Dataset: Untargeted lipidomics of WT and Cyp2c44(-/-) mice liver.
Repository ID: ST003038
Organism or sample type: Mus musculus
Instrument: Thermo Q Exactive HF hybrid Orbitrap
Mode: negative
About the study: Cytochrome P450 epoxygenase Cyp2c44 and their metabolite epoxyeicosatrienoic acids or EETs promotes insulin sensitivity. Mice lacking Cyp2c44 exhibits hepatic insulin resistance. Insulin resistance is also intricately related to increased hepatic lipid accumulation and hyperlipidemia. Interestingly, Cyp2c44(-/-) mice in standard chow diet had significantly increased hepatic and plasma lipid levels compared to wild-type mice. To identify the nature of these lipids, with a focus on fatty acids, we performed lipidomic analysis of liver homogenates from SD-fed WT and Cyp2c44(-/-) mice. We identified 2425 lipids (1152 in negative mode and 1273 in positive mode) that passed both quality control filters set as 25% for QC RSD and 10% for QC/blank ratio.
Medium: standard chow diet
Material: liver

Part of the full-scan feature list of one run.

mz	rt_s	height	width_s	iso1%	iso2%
285.2073	34	7.9e5	5	-	-
213.1134	34	6.0e5	6	-	-
271.2281	34	5.1e5	7	21	-
311.2236	34	4.9e5	5	8	-
315.2548	34	4.2e5	4	-	-
301.2028	34	3.9e5	5	-	-
203.0927	34	3.9e5	4	-	-
227.0928	34	3.7e5	6	-	-
287.2228	34	3.5e5	5	-	-
255.1243	34	3.4e5	6	-	-
201.0771	34	3.4e5	6	-	-
343.2129	34	3.3e5	5	-	-
201.1135	34	3.2e5	6	-	-
283.1917	34	3.2e5	5	-	-
297.1350	34	2.8e5	5	-	-
263.1288	34	2.8e5	5	-	-
241.1811	34	2.5e5	6	-	-
329.1611	34	2.4e5	6	-	-
269.1032	34	2.3e5	6	-	-
241.1448	34	2.3e5	6	-	-
283.1189	34	2.3e5	6	-	-
331.2495	34	2.2e5	4	-	-
345.2287	34	2.2e5	5	-	-
257.1395	34	2.1e5	6	-	-
255.1601	34	2.1e5	6	-	-
341.1972	34	2.0e5	4	-	-
215.1289	34	2.0e5	6	-	-
313.1300	34	1.9e5	5	-	-
359.2081	34	1.8e5	5	-	-
237.0771	34	1.6e5	7	-	-
217.0718	34	1.5e5	5	-	-
257.1758	34	1.4e5	5	-	-
299.1870	34	1.4e5	6	-	-
303.2193	34	1.4e5	4	-	-
329.1247	34	1.4e5	5	-	-
210.1217	34	1.3e5	5	-	-
283.2283	34	1.3e5	5	-	-
315.1816	34	1.2e5	6	-	-
325.1663	34	1.2e5	6	-	-
219.0876	34	1.2e5	7	-	-
285.0982	34	1.2e5	5	-	-
271.1917	34	1.1e5	6	-	-
333.1564	34	1.1e5	9	-	-
241.0720	34	1.1e5	5	-	-
355.1770	34	1.0e5	6	-	-
326.8310	36	1.2e6	13	-	-
298.8361	36	1.7e5	11	-	-
299.2600	36	1.3e5	18	-	-
210.8845	37	4.6e5	18	-	-
328.8278	37	3.8e5	13	10	-
232.7643	37	3.8e5	17	-	-
212.8822	37	3.4e5	17	-	-
234.7618	37	2.6e5	17	-	-
230.7667	37	1.9e5	25	-	-
324.8357	37	1.6e5	13	-	-
386.8421	37	1.1e5	19	-	-
476.7766	39	1.2e5	15	-	-
316.8021	43	1.9e5	18	-	-
318.7990	43	1.1e5	17	-	-
472.8343	45	1.1e5	27	-	-
225.8978	55	2.5e5	29	-	-
215.8689	58	2.1e5	18	-	-
217.8659	58	1.4e5	26	-	-
231.9321	74	5.6e5	24	-	-
394.8910	77	5.5e5	10	-	-
326.9039	77	3.4e5	13	-	-
462.8790	77	2.8e5	10	-	-
530.8665	77	1.9e5	9	-	-
666.8399	77	1.3e5	8	-	-
834.8416	78	3.4e5	6	-	-
213.0156	78	2.5e5	9	-	-
226.9948	78	2.3e5	8	-	-
842.8292	78	2.2e5	5	-	-
248.8883	78	1.9e5	7	-	-
936.7781	78	1.7e5	6	-	-
1054.7808	78	1.7e5	6	-	-
363.0680	78	1.4e5	8	-	-
730.8183	79	1.3e6	8	17	34
850.8192	79	1.2e6	8	23	36
662.8303	79	1.2e6	8	-	-
928.8360	79	1.2e6	6	18	-
944.8095	79	8.8e5	8	21	-
620.8458	79	8.0e5	8	-	-
756.8215	79	7.8e5	8	25	30
698.8661	79	7.4e5	6	-	-
866.7934	79	7.3e5	8	23	38
690.8792	79	6.8e5	8	-	-
758.8668	79	6.8e5	7	-	-
918.8067	79	6.6e5	8	23	-
824.8099	79	6.4e5	8	37	20
596.8399	79	6.2e5	7	-	-
732.8596	79	6.1e5	6	-	-
892.7971	79	5.7e5	8	31	-
1012.7976	79	5.3e5	8	-	-
800.8481	79	4.9e5	6	-	-
622.8914	79	4.9e5	6	-	-
568.8399	79	4.9e5	8	-	-
719.8588	79	4.7e5	6	43	-
704.8137	79	4.6e5	7	-	-
664.8721	79	4.5e5	8	-	-
